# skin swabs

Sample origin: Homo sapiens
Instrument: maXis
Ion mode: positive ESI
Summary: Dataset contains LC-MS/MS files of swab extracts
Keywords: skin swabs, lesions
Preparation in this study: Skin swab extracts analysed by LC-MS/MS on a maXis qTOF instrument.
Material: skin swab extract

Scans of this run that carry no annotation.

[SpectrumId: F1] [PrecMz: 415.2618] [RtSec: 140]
m/z, rel_int
116.0759, 26
160.0977, 75
174.1690, 24
204.1251, 67
205.0868, 19
218.1386, 27
219.1351, 37
228.1250, 17
248.1532, 20
262.1630, 34
292.1695, 33
317.1292, 25
331.2270, 22
335.1853, 23
350.2215, 20
368.2277, 28
372.2272, 20
382.2350, 23
398.1938, 19
398.2393, 100
399.2399, 30
401.2393, 46
END

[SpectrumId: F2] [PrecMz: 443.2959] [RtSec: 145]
m/z, rel_int
116.0758, 10
131.0524, 9
160.0995, 14
160.1314, 8
163.0991, 10
223.0841, 6
230.0836, 7
239.0819, 8
248.1571, 11
249.1521, 10
292.1725, 6
293.1788, 7
341.2281, 9
370.2472, 9
382.2345, 10
396.2170, 7
398.1916, 7
398.2360, 100
399.2503, 7
401.2340, 6
409.2119, 6
429.2563, 8
END

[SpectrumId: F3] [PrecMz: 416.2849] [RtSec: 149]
m/z, rel_int
133.0871, 6
177.1138, 5
221.1397, 2
283.1716, 1
327.1996, 2
371.2272, 39
372.2303, 5
398.2335, 4
416.2849, 100
END

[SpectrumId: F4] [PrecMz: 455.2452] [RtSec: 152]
m/z, rel_int
133.0867, 53
146.0523, 26
181.0818, 20
215.0502, 27
218.1381, 23
249.1490, 24
262.1676, 68
272.1451, 19
306.1524, 23
306.1866, 22
350.2094, 100
356.1382, 22
358.6799, 27
394.2314, 31
412.2567, 42
414.2503, 20
435.2158, 23
438.2692, 35
439.2784, 28
440.2580, 20
453.2274, 47
455.2452, 50
END

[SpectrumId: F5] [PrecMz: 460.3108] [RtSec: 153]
m/z, rel_int
89.0606, 1
133.0872, 7
177.1138, 3
221.1410, 1
283.1802, 1
327.2054, 2
415.2539, 38
416.2569, 7
442.2625, 4
445.2661, 1
460.3110, 100
END

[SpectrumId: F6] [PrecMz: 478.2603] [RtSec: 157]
m/z, rel_int
158.1217, 7
166.0823, 4
167.0700, 5
171.0569, 7
177.1086, 5
204.1252, 4
220.1407, 6
223.1151, 5
227.0347, 4
284.1408, 6
306.1518, 5
307.1771, 5
314.2124, 6
332.2188, 4
357.1543, 7
373.2197, 4
378.0916, 5
406.2186, 5
433.0450, 5
475.3042, 15
476.2964, 4
478.2617, 100
END

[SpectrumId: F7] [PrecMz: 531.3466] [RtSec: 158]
m/z, rel_int
95.0485, 4
101.0704, 5
116.0694, 4
204.1265, 10
215.1339, 5
234.1370, 8
248.1497, 32
278.1580, 5
279.1664, 5
290.0084, 4
292.1745, 25
336.2005, 13
433.7270, 4
439.9001, 5
458.3025, 6
486.2439, 6
486.2911, 100
487.2859, 11
488.2346, 6
488.2991, 10
499.2961, 5
516.3073, 9
END

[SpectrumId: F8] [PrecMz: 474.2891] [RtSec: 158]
m/z, rel_int
86.0658, 8
103.0413, 5
133.0871, 13
140.0690, 6
170.1379, 5
212.1471, 5
267.1596, 10
271.1121, 7
305.8969, 5
313.0762, 5
325.0232, 6
371.1581, 6
393.1491, 6
411.1706, 8
416.7095, 6
429.2419, 23
455.2498, 23
456.2744, 16
457.2689, 5
472.2590, 8
472.3565, 6
474.2933, 100
END

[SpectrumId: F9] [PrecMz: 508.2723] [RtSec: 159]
m/z, rel_int
130.0535, 4
133.0852, 6
198.1000, 3
217.1224, 4
235.0638, 4
239.1474, 4
242.0864, 4
252.1474, 6
272.1554, 4
297.1680, 4
309.0805, 4
312.1817, 4
446.1951, 5
460.2844, 11
464.4607, 3
488.4846, 5
491.2625, 3
497.2270, 5
505.3409, 21
506.2626, 4
506.3465, 11
508.2715, 100
END

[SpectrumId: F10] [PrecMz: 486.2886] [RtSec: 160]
m/z, rel_int
89.0588, 27
103.0413, 55
129.1008, 18
142.9397, 19
159.0651, 23
181.0987, 20
182.1019, 31
184.0909, 18
204.1343, 19
213.1675, 18
228.1172, 23
283.1845, 18
296.0825, 18
418.2108, 31
443.2086, 33
443.2649, 33
445.1987, 23
458.3040, 20
472.2960, 19
483.2669, 100
483.3228, 24
484.2619, 44
END

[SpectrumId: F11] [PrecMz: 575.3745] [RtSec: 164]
m/z, rel_int
100.0529, 7
154.1083, 6
204.1241, 25
220.1463, 8
245.0716, 7
248.1494, 38
266.1195, 7
278.1513, 8
292.1750, 63
293.1790, 19
322.2001, 12
336.1989, 45
380.2295, 34
454.2720, 11
502.3322, 16
517.6211, 7
530.3187, 100
531.3207, 20
532.3222, 8
556.2803, 7
558.8640, 9
560.3283, 28
END

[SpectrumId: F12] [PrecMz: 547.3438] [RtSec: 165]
m/z, rel_int
86.0616, 17
87.0379, 15
89.0616, 34
112.0794, 15
158.0812, 15
174.1172, 18
228.1236, 19
231.0556, 14
262.1638, 35
292.1740, 37
336.2041, 24
396.8147, 17
398.1969, 14
431.6972, 22
438.2641, 14
482.2946, 15
500.2951, 43
503.3037, 38
530.3104, 100
544.3279, 77
545.3003, 14
545.3375, 16
END

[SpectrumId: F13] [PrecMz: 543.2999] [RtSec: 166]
m/z, rel_int
111.0425, 9
133.0846, 17
155.0811, 13
174.1169, 10
175.0989, 8
177.1169, 14
218.1376, 20
262.1636, 63
264.1815, 10
306.1883, 57
307.1948, 8
350.2195, 88
351.2177, 10
394.2437, 88
395.2445, 17
438.2686, 16
482.3080, 11
502.3312, 10
526.3209, 11
540.2488, 8
541.2620, 54
543.3050, 100
END

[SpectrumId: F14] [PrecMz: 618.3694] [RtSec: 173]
m/z, rel_int
109.0689, 34
123.0440, 28
195.0981, 34
205.0982, 29
224.1044, 36
248.1621, 41
252.9379, 31
254.9264, 30
292.1767, 93
306.2039, 41
311.9536, 29
314.1947, 36
336.2013, 48
380.2271, 100
386.0573, 31
424.2531, 86
486.6733, 29
519.7677, 36
552.3191, 38
601.3590, 49
602.3185, 29
618.3687, 97
END

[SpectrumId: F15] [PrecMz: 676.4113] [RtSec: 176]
m/z, rel_int
204.1231, 5
262.1652, 16
292.1743, 29
306.1908, 9
336.2009, 22
350.2207, 6
380.2320, 16
394.2485, 7
424.2595, 10
438.2742, 11
468.2835, 12
469.2761, 5
556.3314, 5
615.3497, 5
629.3069, 7
631.3435, 5
632.3842, 21
633.3831, 6
634.3978, 7
662.3936, 100
663.4056, 17
676.4149, 41
END

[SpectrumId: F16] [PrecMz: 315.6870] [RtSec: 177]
m/z, rel_int
89.0594, 35
89.0762, 19
124.1072, 30
133.0879, 100
166.0920, 83
177.1068, 15
188.1014, 23
189.0440, 12
241.1570, 18
248.0161, 23
254.1422, 21
262.9475, 15
263.0617, 18
265.1713, 18
271.1263, 24
284.1799, 14
287.1511, 12
297.1526, 21
304.1183, 24
307.1729, 44
307.1925, 46
307.6765, 17
END

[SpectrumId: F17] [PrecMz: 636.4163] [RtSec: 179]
m/z, rel_int
89.0546, 14
133.0882, 8
151.0697, 13
177.1123, 11
189.0409, 9
235.1212, 9
258.1200, 9
261.1675, 10
265.1685, 16
295.1590, 7
297.1462, 10
307.1494, 9
352.9944, 7
431.1520, 10
453.1959, 9
473.1418, 8
563.6595, 9
585.1078, 10
591.3600, 21
617.8325, 9
634.3922, 8
636.4122, 100
END

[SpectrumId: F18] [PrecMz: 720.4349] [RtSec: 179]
m/z, rel_int
99.0430, 6
111.0404, 3
129.0580, 3
133.0860, 11
136.0729, 2
177.1151, 3
212.1280, 2
218.1370, 4
243.1295, 6
262.1684, 5
305.1582, 3
306.1846, 3
336.2076, 4
394.2389, 5
429.1662, 3
438.2747, 3
488.7087, 2
629.3420, 3
675.3718, 11
676.4058, 11
677.4150, 3
720.4376, 100
END

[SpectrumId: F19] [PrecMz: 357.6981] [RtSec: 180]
m/z, rel_int
89.0588, 22
99.0412, 22
133.0896, 48
153.0643, 19
159.0588, 24
167.0974, 28
171.1049, 25
185.0875, 19
195.1214, 22
199.0977, 29
202.1061, 22
215.1174, 36
216.1270, 27
217.1252, 20
261.1324, 47
283.1719, 28
303.1501, 22
306.1903, 41
335.1428, 22
338.6978, 42
349.1803, 100
350.2125, 52
END

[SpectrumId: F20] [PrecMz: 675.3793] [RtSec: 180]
m/z, rel_int
87.0435, 7
95.0437, 7
133.0894, 28
193.1227, 7
217.1091, 7
249.0750, 8
339.0945, 9
350.1863, 12
350.2159, 15
352.2269, 7
375.1988, 13
394.2493, 16
438.2731, 6
522.9282, 6
561.2050, 7
574.1978, 7
583.2833, 7
592.1787, 7
632.3693, 7
641.3211, 9
673.3411, 100
675.3719, 58
END

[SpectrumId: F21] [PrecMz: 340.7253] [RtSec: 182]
m/z, rel_int
87.0448, 53
89.0595, 80
90.0650, 57
103.0779, 67
133.0923, 84
172.9581, 76
173.0936, 63
174.0553, 56
178.1163, 55
188.1073, 61
199.0977, 63
244.1909, 93
247.1205, 64
254.1021, 49
265.1684, 52
275.0353, 82
295.1008, 65
307.1971, 59
322.2083, 81
323.1512, 48
327.2090, 48
339.1393, 100
END

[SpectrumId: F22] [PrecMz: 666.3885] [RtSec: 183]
m/z, rel_int
83.0475, 8
103.0438, 7
133.0892, 18
135.0883, 7
177.1110, 7
178.1195, 7
221.1323, 12
235.1156, 7
250.1690, 7
331.1632, 8
362.1926, 7
376.9979, 7
436.2502, 6
469.2841, 7
496.0662, 8
540.0011, 13
622.0204, 40
623.0325, 15
649.3817, 21
663.7010, 10
664.2999, 7
666.3889, 100
END

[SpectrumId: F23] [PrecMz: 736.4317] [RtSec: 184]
m/z, rel_int
87.0460, 6
113.0604, 4
132.0813, 5
133.0874, 21
155.0714, 5
161.1250, 4
177.1183, 7
206.1332, 4
350.1734, 8
350.2152, 7
351.2174, 5
394.2364, 10
438.2605, 7
527.3298, 8
571.4249, 5
656.2307, 4
719.4131, 14
719.5100, 4
720.4258, 22
721.4457, 8
726.5704, 5
736.4307, 100
END

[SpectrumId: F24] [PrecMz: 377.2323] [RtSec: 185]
m/z, rel_int
89.0622, 100
117.0792, 27
142.0602, 39
162.9342, 30
163.0951, 38
164.0811, 44
169.0995, 39
177.1179, 51
208.1038, 38
221.1495, 33
225.0147, 35
226.1067, 45
230.1488, 29
241.1330, 83
248.1529, 34
283.1162, 29
316.1867, 37
336.1994, 76
337.1368, 35
360.2065, 49
368.7183, 26
369.7279, 40
END

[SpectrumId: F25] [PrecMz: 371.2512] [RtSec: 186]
m/z, rel_int
103.0375, 21
131.0705, 16
133.0869, 100
139.0771, 22
173.1325, 19
175.1000, 14
177.1133, 71
197.1267, 26
221.1435, 18
235.0631, 18
257.1261, 22
267.1727, 12
273.1490, 8
305.1611, 10
310.1894, 8
323.1398, 17
325.1369, 13
352.1061, 13
354.2161, 17
356.2192, 12
361.2021, 17
369.1934, 27
END

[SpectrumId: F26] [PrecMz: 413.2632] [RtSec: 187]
m/z, rel_int
89.0598, 41
119.0901, 27
133.0862, 100
134.0945, 29
160.0804, 27
177.1126, 26
181.1274, 37
209.0475, 25
211.0973, 25
226.1022, 66
228.1190, 98
245.0668, 45
279.1758, 29
284.1331, 25
287.1428, 28
293.1897, 32
298.1800, 30
311.2086, 27
381.2231, 31
397.7442, 36
402.2059, 26
406.2530, 58
END

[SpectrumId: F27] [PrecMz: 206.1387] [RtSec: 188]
m/z, rel_int
125.0948, 6
135.0800, 9
147.1228, 12
164.1095, 10
171.1059, 40
172.1055, 12
188.1097, 5
188.1290, 16
189.1091, 83
206.1416, 100
END

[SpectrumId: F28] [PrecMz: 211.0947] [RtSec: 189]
m/z, rel_int
107.0840, 9
185.1163, 11
195.1225, 8
211.0970, 100
END

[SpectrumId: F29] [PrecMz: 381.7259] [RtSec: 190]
m/z, rel_int
89.0602, 63
133.0865, 100
166.0917, 40
177.1112, 42
178.1153, 30
188.1071, 22
210.1102, 27
210.1282, 22
221.1359, 25
232.1273, 28
254.0679, 22
254.1449, 44
261.1332, 24
309.1892, 33
327.1562, 24
340.2060, 23
350.2224, 21
353.2172, 30
362.2216, 34
362.7362, 20
363.2254, 39
373.2144, 79
END

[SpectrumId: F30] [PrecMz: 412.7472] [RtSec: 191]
m/z, rel_int
89.0596, 39
111.0453, 22
117.0921, 15
125.0625, 18
131.0698, 15
133.0867, 100
151.0936, 18
174.1132, 17
177.1129, 74
179.1105, 14
233.0892, 20
240.1581, 15
263.1552, 19
305.1539, 24
307.1825, 18
323.0181, 16
350.2206, 16
391.2171, 14
393.2168, 19
397.2467, 18
404.2347, 27
404.7325, 14
END
